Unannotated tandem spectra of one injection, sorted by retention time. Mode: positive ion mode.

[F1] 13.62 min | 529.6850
strong (>30%): 272.188 273.327 283.166 447.336 471.256 483.204 484.135 510.325 511.314 512.356

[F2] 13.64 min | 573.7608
strong (>30%): 411.317 433.256 554.536 556.411
medium (5-30%): 393.181 434.283 507.131 536.353 555.410 557.267

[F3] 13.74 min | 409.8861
strong (>30%): 285.112
medium (5-30%): 189.068 229.137 283.120 284.133 286.137 311.135 339.143 340.176 391.243

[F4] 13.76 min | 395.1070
strong (>30%): 268.175 269.128 293.222 311.187 375.327 377.263
medium (5-30%): 213.064 267.100 307.179 325.242

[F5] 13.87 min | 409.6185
strong (>30%): 285.141 339.173 391.216
medium (5-30%): 189.068 229.090 269.153 283.102 284.121 286.129 392.321

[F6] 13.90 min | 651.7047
strong (>30%): 615.339 616.411
medium (5-30%): 593.372 613.329 617.448 631.455 632.420 633.400 635.376 649.411

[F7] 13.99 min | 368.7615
strong (>30%): 349.241
medium (5-30%): 114.115 149.084 161.053 266.992

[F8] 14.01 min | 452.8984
strong (>30%): 312.347
medium (5-30%): 184.205 310.339 313.371
weak (<5%): 172.137 314.319

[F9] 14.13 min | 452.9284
strong (>30%): 312.335
medium (5-30%): 172.208 184.221 310.329 313.347
weak (<5%): 173.133 436.307

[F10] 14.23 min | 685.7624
strong (>30%): 447.132 647.344 668.342
medium (5-30%): 315.147 531.283 615.417 616.241 649.246 650.055 666.397

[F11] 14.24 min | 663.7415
strong (>30%): 551.284 552.277 607.302
medium (5-30%): 495.236 496.233 553.264 608.315
weak (<5%): 497.263 551.866 609.270

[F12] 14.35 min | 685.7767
strong (>30%): 283.241 347.209 473.428 594.084 599.303 637.210 649.439 651.374 680.289 681.358

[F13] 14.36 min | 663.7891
strong (>30%): 551.293 552.253 607.319
medium (5-30%): 495.252 496.269 553.245 608.307
weak (<5%): 497.249 593.401 607.739

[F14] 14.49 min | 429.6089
strong (>30%): 393.328 411.346 412.311
medium (5-30%): 157.078 172.190 239.184 271.237 309.243 311.286 394.296

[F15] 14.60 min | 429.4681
strong (>30%): 309.277 311.295 393.343 411.240
medium (5-30%): 172.139 300.159 369.256 383.249 410.174 412.270

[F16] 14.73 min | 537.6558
strong (>30%): 255.090 497.241
medium (5-30%): 197.007 213.027 256.100 296.172 297.264 401.300 477.420 520.419

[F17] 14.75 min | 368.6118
strong (>30%): 200.206 281.234 324.291
medium (5-30%): 241.133 242.209 256.131 270.106 284.114 285.215 350.206

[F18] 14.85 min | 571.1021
strong (>30%): 235.094 313.174
medium (5-30%): 236.065 255.103 271.104 291.080 314.208 371.193
weak (<5%): 213.083 554.467

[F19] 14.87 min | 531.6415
strong (>30%): 195.056 349.187 430.205 513.327 514.417
medium (5-30%): 251.126 337.269 362.814 500.243 512.424

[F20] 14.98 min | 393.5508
strong (>30%): 173.100 268.146 269.154
medium (5-30%): 199.060 211.122 213.140 251.134 267.148 335.204 375.312

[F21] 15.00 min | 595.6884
strong (>30%): 313.176
medium (5-30%): 255.143 271.088 314.126
weak (<5%): 273.110 548.304

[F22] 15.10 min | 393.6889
strong (>30%): 268.120 269.122
medium (5-30%): 199.032 211.118 251.143 267.158 270.098 309.146 323.284 335.178

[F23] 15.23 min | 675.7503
strong (>30%): 350.161 419.178 541.341
medium (5-30%): 263.101 336.080 420.140 542.242 549.252 563.289 656.348

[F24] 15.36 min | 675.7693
strong (>30%): 336.142 350.145 419.119 463.221 541.227 549.195 563.216
medium (5-30%): 218.128 564.297 637.395

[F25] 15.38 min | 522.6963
strong (>30%): 270.308 298.341
medium (5-30%): 271.291 296.315 299.335 337.124 352.715 377.272 438.196 453.082

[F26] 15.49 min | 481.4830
strong (>30%): 355.167
medium (5-30%): 325.174 356.180
weak (<5%): 326.185 453.209 463.289

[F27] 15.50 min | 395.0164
strong (>30%): 269.128 311.175 377.293
medium (5-30%): 251.175 268.165 270.144 271.182 293.257 325.228 337.257

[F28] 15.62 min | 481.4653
strong (>30%): 355.189
medium (5-30%): 226.262 283.069 325.199 356.122 356.231 463.336 465.055
weak (<5%): 453.085 464.345

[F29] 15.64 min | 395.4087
strong (>30%): 269.156 311.218 377.270
medium (5-30%): 215.101 255.169 268.142 270.144 271.162 307.192 378.234

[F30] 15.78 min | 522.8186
strong (>30%): 270.290 298.302
medium (5-30%): 239.049 271.329 299.302 463.237 464.372
weak (<5%): 283.272 455.133 503.264

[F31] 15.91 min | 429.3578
strong (>30%): 309.223 311.298
medium (5-30%): 172.178 226.902 260.984 300.291 321.256 410.242 411.235 412.309

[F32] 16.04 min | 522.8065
strong (>30%): 270.289 298.313
medium (5-30%): 239.100 271.279 296.304 299.294 311.043 365.090 436.178 453.182

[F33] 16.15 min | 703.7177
strong (>30%): 419.200 569.326 570.329
medium (5-30%): 263.037 420.007 430.805 535.247 577.128 647.366 684.045

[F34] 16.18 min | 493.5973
strong (>30%): 381.211
medium (5-30%): 264.261 269.102 287.009 327.021 382.279 460.055 475.445 476.143 477.189

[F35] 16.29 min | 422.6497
strong (>30%): 336.255 337.275
medium (5-30%): 134.106 148.119 322.221 350.258 351.231
weak (<5%): 296.211 338.303 352.255

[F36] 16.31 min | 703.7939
strong (>30%): 350.044 419.150 493.269 569.267 577.214 685.626 686.339
medium (5-30%): 437.334 656.164 657.210

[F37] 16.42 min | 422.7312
strong (>30%): 336.234 337.222
medium (5-30%): 134.072 148.079 322.213 350.246 351.270
weak (<5%): 162.084 338.212 364.262

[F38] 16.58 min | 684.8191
strong (>30%): 429.017
medium (5-30%): 268.907 355.020 355.986 359.896 374.780 429.999 431.004
weak (<5%): 358.838 360.777

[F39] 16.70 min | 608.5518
strong (>30%): 355.025 517.378 544.382 545.304 561.326 563.314 571.600 589.261 590.387 591.263

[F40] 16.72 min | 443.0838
strong (>30%): 186.161 300.271
medium (5-30%): 187.203 261.087 282.226 301.101 423.341 424.448 425.236
weak (<5%): 311.341

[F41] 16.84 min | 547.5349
strong (>30%): 305.156 343.117 393.139 462.384 529.232 530.346 545.293
medium (5-30%): 234.965 327.144 463.363

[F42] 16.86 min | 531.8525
strong (>30%): 195.035 251.108 349.121 430.205 487.234 504.522 512.333 513.477
medium (5-30%): 300.147 376.147

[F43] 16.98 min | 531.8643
strong (>30%): 349.134 430.138
medium (5-30%): 194.988 229.125 250.990 303.302 362.854 470.393 513.304 515.475

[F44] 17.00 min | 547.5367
strong (>30%): 294.340 338.053 343.101 349.125 377.160 378.817 379.075 393.219 462.353 529.261

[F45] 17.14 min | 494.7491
strong (>30%): 270.273
medium (5-30%): 242.294 283.124 298.204 327.140 462.405 476.187 477.284
weak (<5%): 299.340 461.292

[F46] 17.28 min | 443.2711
strong (>30%): 186.148 300.244
medium (5-30%): 187.220 261.048 282.280 301.215 311.158 405.170 424.413 425.293

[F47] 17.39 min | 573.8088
strong (>30%): 235.090 291.103 556.473
medium (5-30%): 236.116 280.306 339.202 393.142 507.326 538.410 557.514

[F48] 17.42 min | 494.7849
strong (>30%): 270.281
medium (5-30%): 271.273 283.138 477.221 478.451
weak (<5%): 254.292 381.129 405.178 449.203 476.082

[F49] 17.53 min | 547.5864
strong (>30%): 235.092 291.094
medium (5-30%): 236.138 292.116 313.254 462.356
weak (<5%): 293.190 422.047 530.250 545.471

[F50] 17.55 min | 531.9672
strong (>30%): 195.057 251.089
medium (5-30%): 196.100 337.235 339.197 349.133 359.197 361.170 430.232 503.092

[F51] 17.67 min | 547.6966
strong (>30%): 235.094 291.111
medium (5-30%): 236.094 292.139 293.011 294.232 298.254 313.276 393.072 530.323

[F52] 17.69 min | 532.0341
strong (>30%): 195.033 251.049 339.244
medium (5-30%): 196.028 252.085 349.103 362.799 430.160 463.049 512.304

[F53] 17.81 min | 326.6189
strong (>30%): 186.196
medium (5-30%): 187.236 210.974 239.139 263.054
weak (<5%): 184.104 232.866 248.164 278.834 306.240

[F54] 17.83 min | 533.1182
strong (>30%): 195.030 251.047 531.316
medium (5-30%): 339.321 349.054 361.200 370.221 468.089 513.449 515.251

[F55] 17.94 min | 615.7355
strong (>30%): 359.223 486.107 486.563 569.200 595.776
medium (5-30%): 479.076 493.124 568.186 587.943 594.162

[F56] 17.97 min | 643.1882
strong (>30%): 283.253 284.267 305.190 361.240
medium (5-30%): 339.232 359.256 512.897 567.399 620.605 623.395

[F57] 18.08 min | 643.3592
strong (>30%): 283.235 284.116 337.222 359.204 361.257 577.026 620.541 623.549 632.555 633.241

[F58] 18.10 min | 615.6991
strong (>30%): 303.149 313.196 359.193 361.271 415.076 487.106 593.108 595.163 605.037 607.520

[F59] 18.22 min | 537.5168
strong (>30%): 282.120 285.042 449.134 455.522 478.709 495.946 499.132 505.119 518.230 535.928

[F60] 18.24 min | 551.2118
strong (>30%): 361.868 494.192 494.852 514.333 520.072 522.806 523.873 533.194
medium (5-30%): 471.184 512.489

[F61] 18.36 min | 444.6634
strong (>30%): 345.869 364.944 365.831 399.216
medium (5-30%): 346.877 366.239 367.236 368.085 398.000 398.696

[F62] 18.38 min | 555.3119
strong (>30%): 345.860 361.932 362.836 365.132 398.930 493.594 524.992 526.152 527.825 539.006

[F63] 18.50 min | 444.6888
strong (>30%): 310.091 344.927 345.812 363.970 364.942 365.249 369.695 398.073 398.996 426.341

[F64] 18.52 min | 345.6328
strong (>30%): 244.957
medium (5-30%): 172.974 199.929 246.796 275.147 275.710 301.055 316.913 324.054 326.940

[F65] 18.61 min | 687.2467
strong (>30%): 568.522 593.741 598.446 631.585 636.206 637.178 644.987 670.929 671.459 677.433

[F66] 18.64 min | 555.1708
strong (>30%): 361.713 387.678 455.250 485.272 489.178 499.188 508.858 513.848 526.642 538.985

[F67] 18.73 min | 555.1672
strong (>30%): 317.082 362.799 491.327 495.314 507.209 510.016 511.250 514.804 531.408 552.628

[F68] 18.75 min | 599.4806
strong (>30%): 507.941 528.834 536.679 555.135 567.679 577.679 583.172 588.054 588.711 589.668

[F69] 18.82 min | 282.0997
strong (>30%): 247.196 265.155
medium (5-30%): 109.129 135.139 151.018 163.196 248.236 259.241 262.057 263.139

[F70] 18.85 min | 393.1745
strong (>30%): 149.019 195.062 268.196 269.069 278.277 313.116 335.105 371.073 374.954 376.958

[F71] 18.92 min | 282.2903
strong (>30%): 247.248 265.253
medium (5-30%): 110.964 125.043 149.169 163.106 191.079 198.208 270.742 274.709

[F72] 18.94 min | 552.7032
strong (>30%): 361.872 523.014 523.869
medium (5-30%): 490.695 491.476 491.811 493.105 504.949 523.504 534.171

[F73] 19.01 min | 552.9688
strong (>30%): 361.843 492.099 534.193
medium (5-30%): 490.966 491.425 492.465 493.429 493.731 494.695 523.653

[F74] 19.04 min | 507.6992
strong (>30%): 430.373 444.298 489.212
medium (5-30%): 408.213 428.963 432.062 446.408 447.120 460.942 471.141

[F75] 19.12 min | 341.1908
strong (>30%): 178.115 237.928 265.209 267.928 284.884 285.178 305.175 312.178 322.228 323.365

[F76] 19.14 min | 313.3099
strong (>30%): 109.083 190.147 257.149
medium (5-30%): 110.989 125.132 135.019 137.091 275.959 294.209 296.290

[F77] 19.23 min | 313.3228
strong (>30%): 109.110 111.099 121.055 172.169 239.240 257.126 310.772
medium (5-30%): 137.025 158.022 237.148

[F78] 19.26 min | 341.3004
strong (>30%): 109.043 125.060 137.082 159.053 165.096 171.178 265.195 271.272 285.265 323.186

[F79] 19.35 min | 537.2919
strong (>30%): 255.130 269.001 271.318 427.269 451.084 501.522 514.656 517.685 528.928 529.150

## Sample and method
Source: Fungi
Mass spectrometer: amaZon X
Preparation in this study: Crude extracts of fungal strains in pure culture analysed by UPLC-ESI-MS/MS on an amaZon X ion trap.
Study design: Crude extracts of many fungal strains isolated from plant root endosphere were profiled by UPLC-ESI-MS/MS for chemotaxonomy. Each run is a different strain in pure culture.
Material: crude extract of pure fungal culture
Setting: root endosphere isolate
Method: UPLC-ESI-MS/MS, amaZon X
Project: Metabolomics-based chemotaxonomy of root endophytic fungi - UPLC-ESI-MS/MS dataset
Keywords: Endophytes, Fungi
Accession: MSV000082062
